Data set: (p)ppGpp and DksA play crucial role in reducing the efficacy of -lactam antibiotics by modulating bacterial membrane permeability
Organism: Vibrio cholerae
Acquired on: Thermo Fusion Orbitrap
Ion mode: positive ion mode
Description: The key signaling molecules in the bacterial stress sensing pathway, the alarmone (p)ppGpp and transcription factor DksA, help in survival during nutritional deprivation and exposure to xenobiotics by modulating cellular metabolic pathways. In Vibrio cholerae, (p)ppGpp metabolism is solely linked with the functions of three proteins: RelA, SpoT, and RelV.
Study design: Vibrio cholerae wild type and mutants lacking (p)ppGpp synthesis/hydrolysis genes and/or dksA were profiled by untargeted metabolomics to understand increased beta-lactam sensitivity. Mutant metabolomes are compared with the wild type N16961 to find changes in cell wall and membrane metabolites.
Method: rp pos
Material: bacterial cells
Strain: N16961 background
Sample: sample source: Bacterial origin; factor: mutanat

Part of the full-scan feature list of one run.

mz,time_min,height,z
165.0910,0.13,3.2e4,-
300.2616,0.13,4.2e3,-
334.1888,0.19,4.9e3,-
164.9790,0.19,3.3e3,-
251.2007,0.22,5.0e3,-
151.9746,0.22,4.0e3,-
179.1795,0.22,3.8e3,-
181.0853,0.25,4.0e3,-
107.9505,0.25,3.9e3,-
359.2106,0.25,3.8e3,-
95.0605,0.25,3.7e3,-
128.1071,0.28,4.2e3,-
313.2140,0.31,5.4e3,-
188.0918,0.31,4.6e3,-
145.0860,0.31,3.9e3,-
242.2196,0.31,3.3e3,-
148.9758,0.34,4.5e4,-
115.0389,0.34,4.9e3,-
101.0033,0.34,3.8e3,-
267.2683,0.34,3.8e3,-
171.1016,0.37,6.0e3,-
163.0390,0.37,3.0e3,-
165.0910,0.40,3.7e4,-
279.2724,0.40,3.7e3,-
320.2878,0.40,2.7e3,-
129.0547,0.43,5.5e3,-
159.1128,0.46,4.3e3,-
125.9864,0.55,5.0e4,-
128.0194,0.55,3.9e4,-
137.0296,0.55,3.8e4,-
166.9864,0.55,3.0e4,-
149.0121,0.55,2.1e4,-
176.9707,0.55,2.1e4,-
143.9969,0.55,1.7e4,-
301.1411,0.60,3.6e4,-
185.1149,0.60,2.9e4,-
441.2977,0.60,2.7e4,-
193.1198,0.60,1.5e4,-
156.0768,0.66,2.6e4,-
127.0390,0.69,3.7e4,-
207.0052,0.69,3.4e4,-
109.0285,0.69,2.7e4,-
231.0264,0.69,1.5e4,-
360.0690,0.72,4.1e4,-
131.0340,0.72,3.1e4,-
112.9999,0.72,2.4e4,-
203.0855,0.72,1.9e4,-
277.2486,0.72,9.7e3,-
173.0421,0.78,4.7e4,-
186.0761,0.78,4.3e4,-
207.0975,0.78,2.1e4,-
115.0373,0.78,2.0e4,-
114.0550,0.78,1.9e4,-
260.0531,0.78,1.4e4,-
206.1023,0.78,1.4e4,-
93.0548,0.78,1.4e4,-
146.0812,0.78,8.6e3,-
214.0512,0.81,4.6e4,-
276.1190,0.81,4.5e4,-
145.0496,0.81,4.3e4,-
262.1034,0.81,3.6e4,-
280.1028,0.81,2.8e4,-
117.1024,0.81,2.4e4,-
85.0286,0.81,2.3e4,-
163.0602,0.81,2.3e4,-
138.0550,0.81,2.1e4,-
106.0500,0.81,1.7e4,-
220.0816,0.81,1.7e4,-
191.1026,0.81,1.7e4,-
97.0285,0.81,1.6e4,-
88.0394,0.81,1.2e4,-
100.0758,0.81,1.0e4,-
275.1351,0.81,7.2e3,-
158.0812,0.81,7.1e3,-
126.0550,0.81,6.1e3,-
221.0845,0.81,6.0e3,-
543.1324,0.84,3.0e4,-
620.1003,0.84,2.2e4,-
291.1187,0.84,1.2e4,-
405.0096,0.84,1.2e4,-
851.2639,0.84,1.2e4,-
685.2587,0.84,1.1e4,-
291.1551,0.84,1.1e4,-
136.0427,0.84,9.7e3,-
307.1905,0.84,5.8e3,-
630.0708,0.87,2.7e4,-
130.9651,0.87,1.6e4,-
582.0612,0.87,9.4e3,-
237.0793,0.90,1.3e4,-
212.0765,0.90,1.1e4,-
183.1015,0.90,1.0e4,-
233.0059,0.90,9.1e3,-
218.9812,0.93,5.0e4,-
178.9927,0.93,2.0e4,-
234.9536,0.93,2.0e4,-
141.0911,0.93,1.2e4,-
404.9743,0.93,9.0e3,-
161.0938,0.93,8.1e3,-
362.9853,0.96,3.7e4,-
293.0084,0.96,3.4e4,-
306.9973,0.96,2.7e4,-
321.9619,0.96,1.8e4,-
204.9924,0.96,1.7e4,-
203.0037,0.96,1.5e4,-
291.0197,0.96,1.0e4,-
167.0914,0.96,9.9e3,-
172.9847,0.96,9.3e3,-
512.9721,0.96,5.4e3,-
334.9964,0.96,5.3e3,-
223.1603,0.96,4.7e3,-
233.9457,0.99,1.7e4,-
322.9698,0.99,1.4e4,-
441.0190,0.99,1.3e4,-
176.9975,0.99,6.5e3,-
347.0252,1.02,2.0e4,-
139.0536,1.02,7.7e3,-
159.1129,1.02,5.1e3,-
159.0652,1.02,4.7e3,-
256.1600,1.02,3.9e3,-
162.9737,1.05,5.0e4,-
240.9876,1.05,4.0e4,-
80.0208,1.05,2.6e4,-
159.0310,1.05,2.5e4,-
178.9460,1.05,1.9e4,-
256.9600,1.05,1.9e4,-
299.0851,1.05,1.3e4,-
130.9652,1.05,1.2e4,-
326.0466,1.05,9.5e3,-
223.9436,1.05,9.0e3,-
180.9842,1.08,2.1e4,-
194.9902,1.08,2.1e4,-
484.2015,1.08,1.6e4,-
233.1570,1.08,1.6e4,-
225.0101,1.08,1.4e4,-
79.0127,1.08,1.3e4,-
269.1108,1.08,1.2e4,-
209.9644,1.08,1.0e4,-
165.0067,1.08,1.0e4,-
317.2122,1.08,7.1e3,-
345.0645,1.08,6.7e3,-
161.9814,1.08,4.9e3,-
141.0659,1.08,4.1e3,-
242.5620,1.11,3.2e4,-
484.1168,1.11,3.1e4,-
225.1962,1.11,5.2e3,-
160.0969,1.11,4.8e3,-
287.1113,1.14,2.8e4,-
499.1196,1.14,1.3e4,-
260.1970,1.14,9.1e3,-
253.2527,1.14,6.8e3,-
213.1486,1.14,5.5e3,-
300.0614,1.14,4.4e3,-
153.0537,1.16,3.1e4,-
130.0864,1.16,1.9e4,-
189.0870,1.16,1.1e4,-
392.3372,1.16,1.1e4,-
175.0358,1.16,8.1e3,-
193.1220,1.16,6.2e3,-
164.9845,1.16,5.8e3,-
136.1050,1.16,5.8e3,-
301.1507,1.16,5.4e3,-
143.0816,1.16,4.6e3,-
342.0068,1.16,4.3e3,-
120.0198,1.16,4.2e3,-
196.9870,1.19,3.5e4,-
212.9594,1.19,2.5e4,-
245.0768,1.19,1.9e4,-
211.0690,1.19,1.8e4,-
259.0925,1.19,1.7e4,-
243.9777,1.19,1.5e4,-
266.0870,1.19,1.5e4,-
441.1110,1.19,1.5e4,-
199.0200,1.19,1.2e4,-
192.1594,1.19,1.1e4,-
229.0036,1.19,1.1e4,-
386.0473,1.19,8.5e3,-
263.0088,1.19,8.1e3,-
288.0691,1.19,7.3e3,-
212.1255,1.19,7.0e3,-
246.1449,1.19,5.3e3,-
205.0707,1.22,3.1e4,-
214.9975,1.22,2.9e4,-
240.1078,1.22,2.7e4,-
285.0410,1.22,2.4e4,-
187.0601,1.22,1.8e4,-
267.0588,1.22,1.6e4,-
135.0166,1.22,1.4e4,-
125.9863,1.22,1.3e4,-
239.0639,1.22,1.1e4,-
219.1339,1.22,9.8e3,-
349.0675,1.22,7.6e3,-
257.9570,1.22,7.3e3,-
217.1296,1.22,7.2e3,-
229.1799,1.22,5.6e3,-
83.0493,1.22,4.7e3,-
184.9856,1.22,4.2e3,-
161.9696,1.22,3.8e3,-
261.0371,1.25,3.8e4,-
320.3160,1.25,2.3e4,-
370.0524,1.25,2.0e4,-
306.3003,1.25,1.4e4,-
271.0901,1.25,1.2e4,-
441.2977,1.25,1.1e4,-
172.9770,1.25,1.0e4,-
220.1179,1.25,7.6e3,-
143.9969,1.25,6.8e3,-
84.0809,1.25,6.4e3,-
237.1848,1.25,5.7e3,-
243.2319,1.25,5.0e3,-
176.0554,1.28,3.7e4,-
198.0373,1.28,3.7e4,-
174.9914,1.28,8.3e3,-
158.0448,1.28,8.1e3,-
134.0449,1.28,7.1e3,-
158.0029,1.28,5.8e3,-
193.1216,1.28,5.6e3,-
332.2797,1.28,5.6e3,-
143.9591,1.28,5.5e3,-
174.1277,1.28,4.9e3,-
191.1795,1.28,4.4e3,-
652.0528,1.28,4.2e3,-
174.0761,1.28,4.1e3,-
217.0819,1.31,4.3e4,-
286.0898,1.31,2.3e4,-
330.0731,1.31,1.8e4,-
303.1664,1.31,7.3e3,-
193.0287,1.31,6.8e3,-
382.1722,1.31,6.6e3,-
246.0973,1.31,6.1e3,-
125.0364,1.34,2.6e4,-
223.1602,1.34,5.4e3,-
93.0128,1.34,5.2e3,-
165.0910,1.37,4.0e4,-
148.0428,1.37,1.6e4,-
172.0403,1.37,1.6e4,-
398.2902,1.37,1.2e4,-
141.0909,1.37,9.9e3,-
96.0445,1.37,8.6e3,-
276.1078,1.37,8.2e3,-
384.2745,1.37,8.0e3,-
264.1079,1.37,7.1e3,-
166.0533,1.37,6.6e3,-
153.0339,1.37,5.4e3,-
100.1122,1.37,4.8e3,-
100.0394,1.37,4.8e3,-
175.1481,1.37,4.7e3,-
231.0475,1.37,4.4e3,-
161.1325,1.37,3.7e3,-
241.2527,1.37,3.5e3,-
104.0530,1.40,4.2e4,-
168.0656,1.40,3.5e4,-
680.1101,1.40,2.7e4,1
702.0925,1.40,8.9e3,-
490.0545,1.40,5.7e3,-
236.0766,1.40,5.5e3,-
251.0697,1.43,1.8e4,-
172.1413,1.43,4.5e3,-
211.1329,1.43,4.2e3,-
161.1173,1.43,3.1e3,-
141.0910,1.46,1.2e4,-
365.0688,1.46,1.1e4,-
131.0340,1.46,8.4e3,-
278.1833,1.46,5.6e3,-
378.9506,1.46,4.5e3,-
181.0711,1.46,4.2e3,-
130.9652,1.49,2.3e4,-
220.0816,1.49,1.4e4,-
195.1380,1.49,7.4e3,-
214.0897,1.49,6.9e3,-
299.1264,1.49,6.9e3,-
90.0632,1.49,3.4e3,-
265.0489,1.52,6.8e3,-
251.2006,1.52,4.3e3,-
95.0605,1.52,4.3e3,-
165.0910,1.55,3.7e4,-
240.1078,1.55,2.1e4,-
261.0371,1.55,1.4e4,-
185.1148,1.55,1.1e4,-
356.0692,1.55,1.0e4,-
221.0845,1.55,7.7e3,-
248.9674,1.55,7.0e3,-
208.1778,1.55,5.3e3,-
392.2879,1.55,4.7e3,-
215.0162,1.58,5.0e4,-
205.0707,1.58,3.2e4,-
275.1350,1.58,2.6e4,-
205.1183,1.58,2.1e4,-
210.0609,1.58,1.9e4,-
187.0601,1.58,1.6e4,-
129.0184,1.58,1.1e4,-
307.0336,1.58,9.1e3,-
276.9868,1.58,8.9e3,-
74.0683,1.58,6.9e3,-
175.0237,1.58,6.8e3,-
159.1128,1.58,6.3e3,-
206.1023,1.58,5.8e3,-
247.0926,1.58,4.8e3,-
163.0390,1.58,4.6e3,-
96.0890,1.58,3.4e3,-
381.1018,1.61,2.6e4,-
136.9532,1.61,1.0e4,-
201.1849,1.61,6.2e3,-
236.2091,1.61,3.8e3,-
224.0778,1.64,1.9e4,-
224.1141,1.64,8.3e3,-
119.0704,1.64,6.0e3,-
351.0551,1.64,5.6e3,-
431.0859,1.64,5.5e3,-
291.9513,1.64,5.3e3,-
383.1677,1.64,4.6e3,-
141.0659,1.64,4.2e3,-
160.0968,1.64,3.4e3,-
175.0017,1.67,4.5e4,-
216.1707,1.67,2.4e4,-
433.2787,1.67,2.0e4,-
220.9983,1.67,1.7e4,-
274.0815,1.67,1.7e4,-
234.0972,1.67,1.5e4,-
419.2630,1.67,1.2e4,-
298.1146,1.67,1.1e4,-
362.9800,1.67,9.8e3,-
250.1298,1.67,8.4e3,-
147.0289,1.67,7.2e3,-
245.0769,1.67,5.4e3,-
189.1234,1.67,5.4e3,-
307.1904,1.67,3.8e3,-
219.2108,1.67,3.4e3,-
357.0368,1.70,1.2e4,-
333.0637,1.70,1.1e4,-
182.1036,1.70,8.7e3,-
241.1799,1.70,4.9e3,-
397.0759,1.70,4.6e3,-
247.1289,1.73,3.4e4,-
477.0420,1.73,1.8e4,-
311.0403,1.73,1.8e4,-
296.0634,1.73,1.4e4,-
499.0241,1.73,7.2e3,-
181.0097,1.73,7.1e3,-
160.0248,1.73,6.0e3,-
369.3517,1.76,7.9e3,-
149.0962,1.76,7.7e3,-
320.1453,1.76,7.5e3,-
131.0533,1.76,7.0e3,-
180.0880,1.76,5.9e3,-
161.1173,1.76,4.8e3,-
100.0394,1.76,4.5e3,-
197.1156,1.76,4.2e3,-
272.2666,1.76,4.2e3,-
130.9651,1.78,2.1e4,-
169.1587,1.78,1.3e4,-
129.0532,1.78,8.3e3,-
169.0860,1.78,6.7e3,-
225.1962,1.78,5.9e3,-
297.2789,1.78,5.3e3,-
161.0961,1.78,5.2e3,-
187.1078,1.78,3.9e3,-
165.0910,1.81,3.8e4,1
145.0860,1.81,3.9e3,-
152.0319,1.84,3.7e4,-
159.1380,1.84,1.5e4,-
246.1449,1.84,1.4e4,-
256.2352,1.84,1.1e4,-
344.0912,1.84,9.8e3,-
225.0430,1.84,7.6e3,-
302.1721,1.84,5.6e3,-
300.0613,1.84,5.6e3,-
442.3012,1.84,5.1e3,-
191.1795,1.84,4.5e3,-
161.9814,1.84,4.4e3,-
112.0839,1.84,4.1e3,-
143.0816,1.84,3.8e3,-
148.9758,1.87,4.1e4,-
162.0584,1.87,2.0e4,-
290.1348,1.87,1.1e4,-
156.1465,1.87,7.9e3,-
166.9863,1.87,6.0e3,-
313.2140,1.87,5.9e3,-
431.0682,1.87,5.5e3,-
177.0071,1.87,4.9e3,-
449.1219,1.87,4.7e3,-
702.0920,1.87,4.1e3,-
520.1395,1.87,4.1e3,-
151.9746,1.87,3.4e3,-
166.0724,1.90,2.4e4,-
130.9652,1.90,2.0e4,-
133.1013,1.90,1.3e4,-
239.0950,1.90,9.7e3,-
149.0449,1.90,9.3e3,-
90.0632,1.90,4.6e3,-
189.0006,1.90,4.5e3,-
368.0855,1.90,4.3e3,-
241.2527,1.90,4.2e3,-
105.0034,1.93,2.4e4,-
299.2581,1.93,1.6e4,-
100.0839,1.93,7.6e3,-
139.1393,1.93,6.6e3,-
159.0652,1.93,6.6e3,-
96.0890,1.93,5.7e3,-
115.0382,1.93,5.4e3,-
158.0813,1.93,4.6e3,-
